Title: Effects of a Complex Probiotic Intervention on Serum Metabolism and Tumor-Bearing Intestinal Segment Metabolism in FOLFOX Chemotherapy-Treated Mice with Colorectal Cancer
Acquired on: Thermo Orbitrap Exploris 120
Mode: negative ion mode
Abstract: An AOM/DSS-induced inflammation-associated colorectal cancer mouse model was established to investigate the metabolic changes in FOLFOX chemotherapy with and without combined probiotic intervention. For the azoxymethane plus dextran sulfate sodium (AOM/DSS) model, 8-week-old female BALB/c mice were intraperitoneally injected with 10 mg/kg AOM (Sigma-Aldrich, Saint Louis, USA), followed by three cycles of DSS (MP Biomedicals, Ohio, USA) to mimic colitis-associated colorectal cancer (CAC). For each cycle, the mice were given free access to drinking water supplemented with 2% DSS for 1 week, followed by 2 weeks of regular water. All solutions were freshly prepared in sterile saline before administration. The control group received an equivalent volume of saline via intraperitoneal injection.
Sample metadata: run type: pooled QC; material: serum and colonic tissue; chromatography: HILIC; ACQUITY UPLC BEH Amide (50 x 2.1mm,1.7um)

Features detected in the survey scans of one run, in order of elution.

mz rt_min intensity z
568.955 0.19 6.4e5 -
593.953 0.19 5.3e5 -
381.027 0.21 4.5e5 -
549.285 0.22 1.7e6 -
206.951 0.22 1.7e6 -
377.068 0.22 1.6e6 -
204.980 0.22 7.7e5 -
249.957 0.22 4.4e5 -
425.256 0.23 2.0e6 -
190.051 0.23 1.7e6 -
353.032 0.23 1.5e6 -
252.072 0.23 1.4e6 -
393.063 0.23 1.3e6 -
307.157 0.23 1.1e6 -
323.167 0.24 1.8e6 -
349.204 0.24 9.1e5 -
283.136 0.24 7.8e5 -
245.048 0.24 7.1e5 -
302.055 0.25 1.9e6 -
82.908 0.25 1.8e6 -
188.001 0.25 1.7e6 -
411.183 0.25 1.3e6 -
179.056 0.25 1.1e6 -
261.006 0.25 9.3e5 -
236.095 0.26 1.9e6 -
497.090 0.26 1.5e6 -
243.052 0.26 1.4e6 -
529.303 0.26 1.4e6 -
321.172 0.26 1.3e6 -
449.040 0.26 1.2e6 -
197.019 0.26 1.1e6 -
301.021 0.26 1.1e6 -
602.443 0.28 1.8e6 -
427.141 0.28 1.7e6 -
523.307 0.28 1.3e6 -
276.028 0.29 1.6e6 -
683.523 0.30 1.8e6 -
685.540 0.30 1.6e6 -
157.123 0.32 1.9e6 -
1062.804 0.32 1.8e6 -
297.278 0.32 1.7e6 -
250.046 0.32 8.9e5 -
1088.821 0.32 8.3e5 -
1086.804 0.33 1.1e6 -
319.263 0.33 8.9e5 -
203.045 0.33 8.4e5 -
353.209 0.33 7.7e5 -
283.056 0.33 6.8e5 -
377.209 0.33 6.1e5 -
401.208 0.34 8.9e5 -
221.064 0.34 6.0e5 -
353.232 0.35 1.7e6 -
404.182 0.35 1.5e6 -
154.036 0.35 1.1e6 -
428.182 0.35 1.1e6 -
423.219 0.35 1.1e6 -
88.040 0.35 3.9e5 -
677.451 0.36 2.0e6 1
465.302 0.36 1.4e6 -
156.004 0.36 9.3e5 -
647.440 0.36 7.8e5 -
349.202 0.36 7.4e5 -
429.193 0.36 6.9e5 -
623.440 0.36 6.8e5 -
842.503 0.36 6.2e5 -
70.164 0.37 1.8e6 -
474.260 0.37 1.4e6 -
171.056 0.37 1.4e6 -
297.152 0.37 1.1e6 -
181.994 0.37 9.3e5 -
82.954 0.37 7.6e5 -
253.199 0.37 7.0e5 -
520.245 0.37 6.7e5 -
196.976 0.37 6.6e5 -
459.258 0.37 6.2e5 -
488.283 0.39 2.0e6 -
116.035 0.39 1.7e6 -
88.004 0.39 1.5e6 -
249.185 0.39 1.4e6 -
206.045 0.39 1.1e6 -
86.024 0.39 1.0e6 -
486.271 0.39 8.1e5 -
341.211 0.39 7.8e5 -
121.971 0.39 6.8e5 -
442.294 0.39 6.1e5 -
323.258 0.40 2.0e6 -
397.258 0.40 1.9e6 -
399.273 0.40 1.8e6 -
421.258 0.40 1.7e6 -
373.258 0.40 1.7e6 -
316.134 0.40 1.6e6 -
99.008 0.40 1.5e6 -
177.040 0.40 1.5e6 -
312.001 0.40 1.4e6 -
248.079 0.40 1.2e6 -
442.242 0.40 1.1e6 -
100.004 0.40 6.6e5 -
308.118 0.41 1.5e6 -
421.236 0.41 1.0e6 -
309.170 0.41 9.9e5 -
